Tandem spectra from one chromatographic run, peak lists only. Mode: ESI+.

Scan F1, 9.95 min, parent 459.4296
121.0957,60 133.0668,63 135.0740,72 137.0986,68 158.9697,71 181.0795,63 231.0753,74 265.1030,62 277.1757,86 291.1552,72 306.1608,60 311.1399,66 357.2365,62 390.2573,60 391.2527,77 401.2722,80 403.1602,62 405.7379,71 443.3668,68 456.3619,65 457.2693,62 457.4042,100

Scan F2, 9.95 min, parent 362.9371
110.0602,19 123.0418,19 158.9631,100 161.0568,17 189.1294,16 191.0723,17 193.0859,15 209.0709,16 226.9541,21 227.2009,16 245.0804,19 249.1477,16 271.1254,19 275.1647,17 296.1517,17 298.0901,16 305.2081,19 325.1832,16 347.2446,20 361.1665,32 361.2142,19 361.2670,68

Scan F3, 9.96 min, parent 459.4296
109.0502,27 127.0325,23 165.0909,32 178.1009,26 189.0836,23 213.1316,24 235.1267,23 263.0825,22 291.1270,23 319.2397,24 359.2004,24 359.2721,25 370.1998,24 389.2510,44 400.1740,23 401.2059,23 415.3492,25 444.2196,23 456.4467,26 457.2860,35 457.3251,49 457.3993,100

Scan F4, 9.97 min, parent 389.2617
111.0798,51 121.0962,66 130.8655,72 137.1364,84 148.0818,77 182.9033,71 191.1445,51 235.0901,48 252.7524,43 258.1122,43 263.1277,53 275.1592,48 279.1267,46 283.1531,48 288.1551,59 295.2117,43 317.1946,54 342.2423,42 361.1646,59 362.1866,51 370.2726,43 387.2252,100

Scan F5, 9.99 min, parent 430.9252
139.0781,35 158.9670,100 226.9517,28 226.9925,30 255.1923,28 261.1380,29 275.1270,30 287.0152,30 293.9452,30 297.1512,30 307.0027,28 331.1488,31 343.1829,35 361.1392,36 371.1704,30 373.2631,36 386.2011,28 413.2560,30 428.4853,40 428.5142,30 429.2543,35 429.3381,35

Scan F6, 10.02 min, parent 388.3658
107.9679,69 110.9103,73 121.1028,78 125.0173,59 138.0938,77 151.0710,64 176.1093,61 181.0857,62 184.8934,59 195.0970,78 233.1139,59 237.1516,69 245.1158,64 247.1704,66 252.1264,77 252.8792,59 255.1122,61 256.2038,78 279.1587,66 293.1807,61 331.1589,64 341.1977,100

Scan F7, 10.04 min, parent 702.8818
113.0606,23 149.0939,21 226.9504,100 262.9508,21 287.7742,24 321.1494,23 339.1307,20 340.3619,20 350.2686,22 362.9285,26 365.0110,26 366.3728,56 430.9020,42 461.3809,22 466.5312,21 490.3980,21 531.4868,20 559.9624,21 588.2152,23 699.5641,36 700.4698,55 700.5415,27

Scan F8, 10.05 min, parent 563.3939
107.0808,12 109.1025,19 125.0999,13 158.9646,33 173.1271,12 224.1467,12 226.9509,100 282.3125,12 300.2159,12 310.2964,12 379.2856,12 385.2432,12 414.2189,13 433.2941,12 433.4018,12 467.2348,12 560.4565,38 561.3286,24 561.3430,21 561.3824,19 561.4564,16 561.6215,16

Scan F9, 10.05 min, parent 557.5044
91.9774,41 158.9611,40 218.9183,40 226.9491,62 237.1949,45 238.1338,49 251.1103,39 289.9221,40 293.1233,41 305.1710,45 308.9061,48 333.2054,45 407.2211,44 423.2141,70 487.4196,59 501.4252,64 554.3633,42 554.8671,100 555.3655,55 555.4398,48 555.4589,48 555.4702,89

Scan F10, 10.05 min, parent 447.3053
111.1157,22 191.1505,21 275.1632,22 329.1741,21 341.1284,21 357.2876,25 365.1746,21 371.2393,34 379.2437,27 384.2945,23 385.2003,23 387.2498,25 387.3203,30 389.2931,23 410.3276,21 429.2064,22 431.2747,21 433.2320,22 445.2381,42 445.2738,34 445.3056,50 445.3683,100

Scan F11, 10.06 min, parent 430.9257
107.0912,20 111.0823,27 158.9651,100 161.0175,25 163.1485,27 184.8876,21 226.9533,46 227.9561,20 228.9820,20 260.0447,24 293.1746,24 295.1169,22 337.1555,20 357.1901,20 363.2036,20 373.3047,20 383.1914,22 415.2914,25 429.2377,21 429.3123,46 429.3423,27 429.3521,24

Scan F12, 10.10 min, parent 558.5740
123.1173,50 158.9660,74 183.0405,66 191.1830,50 211.0966,53 216.9239,100 219.0972,52 226.9457,94 271.1591,65 285.1122,50 287.0074,50 315.1313,52 347.1789,67 403.2454,55 421.2431,60 446.6599,53 483.3393,51 501.4771,57 515.3889,58 555.3575,55 555.4409,86 556.4762,91

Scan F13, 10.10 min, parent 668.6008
111.1217,36 186.1214,37 226.9494,100 273.1389,37 276.2803,37 294.9414,47 297.2026,74 298.2044,34 303.1534,59 317.1200,34 360.8051,42 375.1715,37 446.3781,35 479.2437,39 482.5433,42 505.3846,37 538.3115,34 552.3382,35 553.3630,74 655.4078,35 665.4688,45 666.4797,58

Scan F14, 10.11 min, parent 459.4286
107.0827,33 135.0098,33 146.1049,33 149.0960,31 165.0807,34 246.1950,41 256.2355,37 263.0923,32 263.1310,31 289.2170,33 359.0345,44 394.1768,32 403.2799,43 416.2867,36 419.3301,100 420.3394,49 426.8336,33 437.3352,49 438.3486,53 443.3451,43 457.3198,60 457.4167,47

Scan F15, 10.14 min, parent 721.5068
158.9699,23 211.0991,24 226.9479,48 233.1283,25 243.9346,33 267.0818,32 277.1429,38 285.0935,29 311.9243,30 325.1704,32 348.1505,26 359.1617,28 466.5363,40 467.5207,31 480.5464,32 484.4284,23 604.4499,28 649.4230,22 685.4163,30 718.5950,43 719.4650,100 719.8347,38

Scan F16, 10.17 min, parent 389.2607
103.9543,29 121.1023,34 123.0441,32 155.1040,31 159.1405,39 178.9966,36 191.1411,34 195.1018,32 212.1384,31 215.1347,29 265.2717,43 267.2267,29 276.1297,32 278.1376,31 287.1593,36 300.1969,36 308.0374,32 331.1941,34 331.2554,29 342.1859,29 387.2304,100 387.2574,30

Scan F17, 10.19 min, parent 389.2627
109.0979,54 119.0764,57 133.0854,53 149.0240,71 153.0882,56 169.0937,56 178.9835,57 200.2002,62 233.1173,71 237.1541,54 251.1029,60 255.2388,54 261.1101,54 289.1894,53 307.1443,53 321.2443,61 333.1623,60 341.1967,60 360.2190,53 387.1854,64 387.2128,93 387.2442,100

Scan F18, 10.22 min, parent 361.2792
93.8667,54 122.9757,90 158.9643,92 160.9661,71 165.0675,100 167.1375,96 175.0301,58 185.0679,62 188.9026,71 205.1500,54 215.1057,94 237.1110,56 265.1066,63 271.1422,63 276.1631,58 291.1522,67 303.1978,87 305.1869,63 313.1959,85 317.2045,62 331.2883,67 359.2292,85

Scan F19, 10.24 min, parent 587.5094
128.1453,20 175.9506,23 193.0810,20 241.1370,18 247.2145,21 280.0935,22 299.0883,19 343.1632,29 375.3251,19 459.3979,29 477.3328,28 487.3425,20 499.4926,35 500.4828,25 522.3434,19 526.4910,29 529.4315,21 569.4860,41 570.5052,20 585.3995,19 585.4810,100 585.5616,22

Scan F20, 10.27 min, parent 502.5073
91.0081,24 121.0611,20 133.0833,24 243.9390,20 252.1261,23 261.1779,20 295.1875,21 308.1814,27 315.2054,21 349.1918,22 370.2723,21 371.1548,37 391.2066,28 416.3189,21 417.2778,22 437.2499,31 441.3505,21 445.3260,31 461.3390,24 486.3816,22 500.5170,100 500.5503,49

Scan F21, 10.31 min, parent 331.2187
120.9207,14 150.9751,48 164.0691,53 173.1367,100 175.0353,41 177.1058,41 179.0153,68 181.0770,64 186.0792,52 197.0807,56 214.1055,58 229.0951,44 262.7623,38 286.1611,35 289.2162,64 329.1841,62 329.2229,44

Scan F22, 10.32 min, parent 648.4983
181.1064,42 226.9537,45 242.9266,45 286.1450,100 332.1530,57 402.0543,33 416.2716,32 434.2861,42 462.2612,43 463.2742,46 519.3126,36 535.3204,50 537.5826,36 538.5920,32 561.3496,45 587.8549,35 589.4629,32 593.3516,56 614.9469,34 645.5392,36 645.5941,52 646.5270,47

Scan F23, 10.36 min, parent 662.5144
221.1521,51 249.2297,67 256.1488,50 297.1771,59 322.2008,50 335.1612,50 363.2773,55 373.2457,51 391.2314,55 394.2271,51 459.4141,72 477.4276,53 541.4413,65 542.4421,51 551.4535,57 589.4052,53 593.3870,73 659.4510,98 659.5244,73 659.5980,64 660.4810,100 660.5295,62

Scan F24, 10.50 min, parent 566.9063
90.8754,15 123.1175,15 137.0947,14 148.1959,14 158.9647,79 165.1679,17 167.0661,13 205.1936,14 217.1489,14 226.9509,100 227.9588,15 240.2699,15 252.2689,16 282.3112,14 287.1261,20 298.8825,18 307.1628,20 353.0563,14 406.3297,14 478.2649,15 563.3761,27 564.3749,26

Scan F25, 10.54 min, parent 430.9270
90.9773,15 119.9834,19 135.1178,24 158.9649,100 193.0829,18 226.9481,35 258.2900,18 269.1461,16 272.1486,17 275.1314,15 309.2642,16 311.1361,18 311.3066,17 361.2234,16 363.1741,18 373.2987,16 374.3184,17 389.2588,16 429.1863,15 429.2654,19 429.2973,35 429.3087,16

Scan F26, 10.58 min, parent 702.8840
123.0463,10 158.9631,15 159.1104,10 212.1152,10 226.9507,100 263.1124,10 277.1724,10 291.1553,10 294.9331,32 362.9261,36 379.2214,10 424.7787,12 430.9070,13 494.5609,15 495.5715,14 501.4490,10 632.4523,10 699.5215,43 699.5760,11 699.9738,12 700.5673,12 700.6334,11

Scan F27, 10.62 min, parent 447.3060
145.0633,37 158.9634,63 166.1212,32 177.0885,32 193.0874,55 229.1208,39 251.1927,35 252.1305,33 259.0230,32 291.1880,37 295.1958,33 324.2748,35 378.2365,32 387.3092,35 389.2620,37 399.1968,38 418.2846,32 428.3169,34 445.2502,100 445.2913,84 445.3310,74 445.3724,41

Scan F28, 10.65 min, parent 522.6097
108.0526,23 111.0838,24 140.9616,23 166.0997,40 226.2544,26 242.2879,22 254.2786,47 270.3201,34 273.0728,22 275.1554,21 275.1818,22 282.3140,47 283.3183,22 326.9053,23 328.3535,21 387.1503,22 405.3059,21 457.4415,21 461.3704,22 492.5514,22 520.4236,24 520.5749,100

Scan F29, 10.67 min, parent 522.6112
180.1115,49 181.0904,39 226.9502,52 234.9521,37 252.8878,36 272.2805,37 282.3199,50 310.2176,47 335.9304,37 339.0456,37 366.2003,40 385.2841,40 389.2635,58 408.2863,42 427.4330,37 447.2649,44 492.5434,37 502.5240,37 519.3158,60 519.8234,42 520.2549,37 520.5739,100

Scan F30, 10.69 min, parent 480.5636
121.0999,39 123.0800,38 137.1343,39 139.0756,34 173.0529,40 209.0844,36 214.0221,41 220.9607,36 226.2492,40 228.2375,36 237.1120,33 254.2858,100 274.1866,36 295.0823,35 323.1855,33 352.2117,43 411.2530,42 413.1261,41 419.2493,37 477.2787,46 478.2823,70 478.3485,48

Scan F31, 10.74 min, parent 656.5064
157.1066,56 163.0721,48 183.1082,56 225.0797,48 226.1026,50 226.9527,68 243.9179,48 267.1696,49 291.1636,49 319.2047,50 416.2546,49 421.3299,52 428.0936,63 461.0044,60 495.5801,100 499.4525,61 528.3755,49 557.4076,50 601.1635,57 653.4354,64 654.5180,82 654.5805,74

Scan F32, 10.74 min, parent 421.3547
123.1176,26 132.9849,24 151.1055,24 153.0937,23 158.9686,24 201.1228,27 205.0853,25 207.1340,26 225.0742,23 233.1233,27 238.1030,30 254.1248,31 277.1541,29 303.0813,25 339.1497,28 351.2412,23 358.2398,26 361.1577,28 401.3502,25 419.2003,25 419.2307,46 419.2788,100

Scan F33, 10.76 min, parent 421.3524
113.0499,27 126.1236,32 163.0669,33 179.1063,30 205.1109,30 217.0785,28 223.0958,28 237.1526,34 238.1520,31 249.1867,35 253.1009,34 269.2751,28 277.1506,28 280.1574,27 293.1425,60 333.2305,34 357.2387,26 358.2585,32 362.3423,35 401.2981,34 418.3171,29 419.2753,100

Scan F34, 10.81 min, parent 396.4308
93.0724,12 98.0938,11 121.1074,11 123.0359,13 133.9921,12 144.1487,12 147.1174,15 154.1570,22 172.1709,100 173.1752,18 173.1952,12 174.1709,13 180.9895,10 190.9854,11 193.0926,10 263.1380,14 266.1718,12 306.2114,11 329.1451,11 341.3232,12 359.2201,11 394.2279,14

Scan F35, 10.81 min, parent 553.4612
71.0724,14 109.0647,37 123.1176,14 137.0567,25 153.0593,24 181.0499,100 199.0587,19 226.9516,32 231.1009,14 247.1427,16 251.1292,16 282.3132,20 285.2374,13 340.1880,14 436.1615,14 494.5648,19 506.5786,16 537.5883,13 550.3629,15 550.6360,14 551.3509,41 551.6350,20

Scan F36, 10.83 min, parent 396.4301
98.1040,9 135.0008,7 137.1367,8 151.1496,7 154.1586,13 155.1073,7 155.1637,8 158.1597,7 159.1489,7 172.1701,100 173.1723,15 186.1887,8 219.1420,8 229.0842,8 278.1823,7 280.2375,9 294.1156,7 299.1133,7 314.1613,7 394.2128,9 394.2932,8 394.3396,7

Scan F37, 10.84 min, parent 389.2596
121.0986,50 123.0779,42 149.0234,39 153.0913,41 166.0850,44 171.1035,43 203.1100,50 224.0662,41 243.1167,43 251.1039,46 267.1989,52 275.2027,42 285.0424,45 287.1701,40 303.2304,46 317.2095,46 321.1671,45 331.1832,45 331.2345,50 331.2655,52 369.3777,42 387.2084,100

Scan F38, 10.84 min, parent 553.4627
109.1024,34 111.1166,39 137.0546,34 137.1344,40 153.0617,38 161.1310,34 175.1389,33 181.0482,100 182.0536,35 237.0998,33 249.2780,35 254.2852,46 255.2886,43 256.2615,44 257.2788,36 295.1508,69 537.5792,40 538.5901,39 550.6384,51 551.3561,77 551.5769,66 551.6389,42

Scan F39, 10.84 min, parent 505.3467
109.1045,38 191.1064,37 191.1505,47 205.1546,61 207.1398,37 277.1773,39 284.2991,57 311.7635,43 373.2244,36 441.3392,36 443.3580,69 445.3342,47 473.4199,36 473.5239,40 502.4161,68 502.4617,49 502.5164,55 503.2975,53 503.3181,81 503.3721,98 503.4087,100 503.4710,43

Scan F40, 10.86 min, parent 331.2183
105.0759,61 121.9608,51 129.9860,24 170.1258,59 176.0459,65 188.9853,92 201.1198,100 233.0867,78 233.1991,76 256.1401,63 274.0678,14 315.1459,90 329.1799,84

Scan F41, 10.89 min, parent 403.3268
111.0018,46 123.0882,45 130.1624,57 158.9647,59 176.1401,50 181.0822,71 203.1165,49 247.1725,50 255.1587,60 273.1643,50 313.1989,51 319.2242,54 324.8172,49 332.2195,68 334.2650,46 357.1913,46 359.2782,49 361.2453,47 364.2296,54 387.2082,46 401.2602,100 401.2977,80

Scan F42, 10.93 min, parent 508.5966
149.1375,28 166.1773,32 207.1111,25 242.2870,63 254.2883,99 255.2794,33 256.3015,28 270.3130,37 281.8824,26 282.3148,100 327.1656,25 336.7386,25 381.4241,27 418.3488,26 422.0860,25 445.3076,27 492.5608,41 493.5619,32 505.2828,28 505.3371,84 506.3375,60 506.5684,73

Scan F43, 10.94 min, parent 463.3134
123.0447,50 125.1065,54 153.0789,62 158.9681,60 169.0503,45 184.1061,45 202.1346,45 237.1453,46 251.1222,47 261.0660,45 261.1458,45 267.1142,53 271.1532,46 293.1384,47 335.1809,45 401.3048,80 403.2769,53 405.2564,50 419.2693,54 431.4935,54 461.2776,100 461.3571,93

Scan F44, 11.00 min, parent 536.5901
104.8557,43 128.9563,38 153.0443,39 165.0578,43 235.1298,42 254.2841,81 268.3003,39 277.1406,38 279.1189,44 282.3098,100 326.3415,37 425.1581,41 477.3807,48 479.2902,40 479.5495,60 490.4503,37 493.2134,37 495.2591,39 520.5797,69 533.4839,80 534.3683,54 534.5417,62

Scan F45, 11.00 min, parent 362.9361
121.0832,15 158.9638,55 177.0932,16 191.1338,17 193.0564,18 207.1396,17 221.1736,16 226.9495,67 247.0454,14 251.1194,20 271.1464,25 277.1373,14 293.1407,17 301.2060,14 302.1740,14 302.2051,14 345.2061,16 360.2616,14 361.1520,18 361.2278,52 361.2701,100 361.3208,14

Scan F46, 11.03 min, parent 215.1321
109.0961,40 146.0930,44 156.0704,39 159.0885,40 168.0812,36 183.0920,27 185.1092,37 198.1251,100 213.1203,47

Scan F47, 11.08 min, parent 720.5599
139.0714,49 214.1246,50 226.9513,100 230.1977,49 235.1706,48 242.9272,77 267.1151,72 294.9421,50 315.2284,48 347.2773,43 352.2128,46 363.2193,46 379.9245,63 397.3065,44 443.3162,50 495.5619,64 541.2786,48 608.4085,55 717.5330,43 718.5524,98 718.5922,69 718.8054,83

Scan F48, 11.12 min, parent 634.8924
90.9793,7 104.9879,8 150.0791,7 158.9653,23 187.1098,6 226.9500,100 277.1399,8 289.1827,6 290.1684,6 297.1877,9 337.2014,7 349.1989,7 362.9250,7 477.3845,7 488.2784,6 494.5522,8 503.4128,7 511.5144,6 631.4850,6 631.5238,7 632.4592,10 633.1201,10

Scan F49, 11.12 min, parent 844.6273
118.0924,31 199.1568,30 226.9509,43 253.0337,33 323.1486,29 323.1879,37 350.3305,44 351.9753,29 362.9363,28 369.1473,30 377.2596,30 405.2137,28 447.2738,30 473.6910,32 494.5639,100 495.5703,34 509.5807,35 566.9379,35 702.8848,42 841.5646,30 841.6057,33 842.7506,51

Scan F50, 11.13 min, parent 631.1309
123.0466,9 133.0854,11 158.9652,12 166.0613,9 166.0895,9 185.1141,9 226.9504,100 227.0545,8 273.1748,9 290.1718,9 304.1241,9 362.9183,13 417.0295,9 501.4608,11 542.5554,8 574.4467,9 612.9159,10 627.5245,21 627.5710,13 628.4544,9 629.4821,18 629.5396,30

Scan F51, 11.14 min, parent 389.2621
123.0434,48 144.9838,47 175.1098,63 178.9895,48 188.9800,49 193.0787,47 224.1287,55 231.8433,56 237.1457,52 249.1145,48 251.0408,51 297.1783,58 319.1905,49 319.2225,47 329.2126,48 331.1484,55 331.1898,89 341.1896,70 345.2466,52 359.2237,47 387.2009,76 387.2374,100

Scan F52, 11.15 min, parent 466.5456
109.1024,40 116.0535,35 122.0994,37 138.0682,42 151.0443,36 167.1022,40 181.0859,36 194.0922,41 221.1056,51 221.1559,37 253.1390,39 293.2185,36 309.2068,51 311.1557,45 313.1742,36 343.2009,37 351.1537,43 356.2198,40 405.2592,35 406.2173,37 463.3113,82 464.3025,100

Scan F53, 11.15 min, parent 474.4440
103.0599,61 105.0740,64 122.0620,59 132.9918,66 135.0040,62 151.1507,78 216.9290,71 238.1490,68 247.1222,59 250.1815,100 282.3137,74 294.1394,57 300.1088,58 325.3107,62 331.2257,74 348.1521,68 395.2055,66 417.2769,62 429.2886,93 443.4129,96 445.4126,58 472.2296,58

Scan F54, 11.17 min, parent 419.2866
108.0781,36 123.1178,33 134.0592,33 146.9753,33 158.9634,33 215.0662,62 227.0797,36 265.1310,35 277.1381,50 297.1516,37 319.2232,36 329.2432,45 332.2765,36 335.2545,34 361.2581,34 363.2607,35 371.2446,72 375.3004,39 378.8289,39 417.2635,61 417.3083,100 417.4261,55

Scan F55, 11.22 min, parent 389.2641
107.0872,62 113.0692,58 123.0449,52 161.1212,51 178.9855,100 181.0836,50 181.2229,55 184.9771,76 185.8334,66 191.0737,47 193.0818,50 207.1316,48 231.1073,56 249.1182,58 283.1488,50 290.1056,49 316.2430,50 334.1984,51 356.3632,55 369.3745,48 387.2332,95 387.2907,52

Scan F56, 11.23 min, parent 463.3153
100.0456,40 109.1047,76 111.0068,48 123.0425,41 191.1810,45 207.1573,41 232.1493,44 252.2695,43 258.1324,41 269.1158,45 301.0998,42 327.1735,57 329.1601,43 337.1996,41 373.2865,43 393.2087,75 395.1851,53 402.3085,46 403.3471,49 443.3828,41 461.2694,77 461.3583,100

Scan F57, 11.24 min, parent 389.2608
105.0699,28 166.0797,34 175.0703,30 178.9841,32 179.1066,30 191.0678,31 237.1487,30 239.1297,41 263.1572,34 287.2036,27 288.8012,33 317.1951,27 322.1628,28 322.2057,37 329.2893,41 331.1577,61 333.1688,39 347.1463,32 371.1660,31 387.1437,28 387.2231,42 387.2460,100

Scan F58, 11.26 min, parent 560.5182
123.0399,31 191.0696,33 193.0855,55 223.0952,33 235.1294,29 274.0703,33 292.1858,29 297.1671,30 305.2118,39 309.1237,41 325.8554,35 420.8710,30 444.3700,31 471.4715,33 472.3967,29 475.3212,32 541.3975,52 557.4190,44 557.4521,50 557.4904,100 558.4863,48 558.5660,51

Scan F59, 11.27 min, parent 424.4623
54.0357,64 123.0354,58 138.0607,58 163.0715,58 164.0821,83 193.0798,100 209.1174,68 214.0359,58 219.0204,67 221.0546,58 237.1234,59 288.1750,71 295.1531,61 297.1224,59 297.3282,58 307.1304,61 357.1996,64 365.1693,62 373.2691,59 406.2039,72 421.3241,62 422.4650,88

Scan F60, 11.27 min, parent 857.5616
214.1553,17 226.9512,54 259.9184,20 319.1894,16 350.2038,18 362.9256,26 374.2195,18 379.9138,18 409.7698,20 447.9028,44 476.3675,18 494.5639,34 498.9052,21 508.5883,48 515.8810,25 519.2407,22 521.5927,17 789.5519,100 790.5600,43 791.5716,23 853.6107,20 855.5923,31

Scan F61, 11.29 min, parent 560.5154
181.1235,51 218.9191,100 225.0863,41 226.9499,69 280.1644,43 284.2937,39 291.2284,44 303.1682,39 363.9357,39 401.2069,44 458.3292,50 477.2778,48 478.2871,41 497.4344,41 501.3940,92 516.5101,41 521.8630,41 557.4799,84 558.4014,49 558.4738,62 558.5090,45 558.5656,48

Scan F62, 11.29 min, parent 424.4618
78.0831,63 101.0554,73 123.0426,61 123.1199,68 147.0426,63 149.1304,71 155.1470,56 173.1717,68 177.0908,63 193.0816,69 195.0918,76 201.1258,66 235.2525,71 247.1271,60 287.2444,68 293.1267,56 293.1642,71 294.2762,63 296.3308,100 361.2336,73 383.1834,71 422.2514,76

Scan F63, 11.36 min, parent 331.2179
123.0400,42 123.0930,34 149.1348,32 169.0810,48 177.0294,37 177.0533,45 184.1084,32 193.0838,100 212.2405,34 220.0647,34 225.1066,51 233.0803,42 241.2793,42 245.1125,33 248.1474,34 271.1329,38 273.1653,36 274.2124,46 275.1525,37 296.2350,45 327.7700,32 329.1960,86

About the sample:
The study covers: Acropora, Porites
MS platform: maXis
Study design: Coral holobionts on remote reef islands were sampled along transects across the interface with competing algae or other corals. Samples A to E run from coral, through the interaction zone, into the competitor. The study tests how self versus non-self interactions change the coral metabolome.
Sample: method: maXis qTOF positive mode; setting: Flint island; transect sample: A; extract: 70% methanol; material: coral or algae tissue disc
Data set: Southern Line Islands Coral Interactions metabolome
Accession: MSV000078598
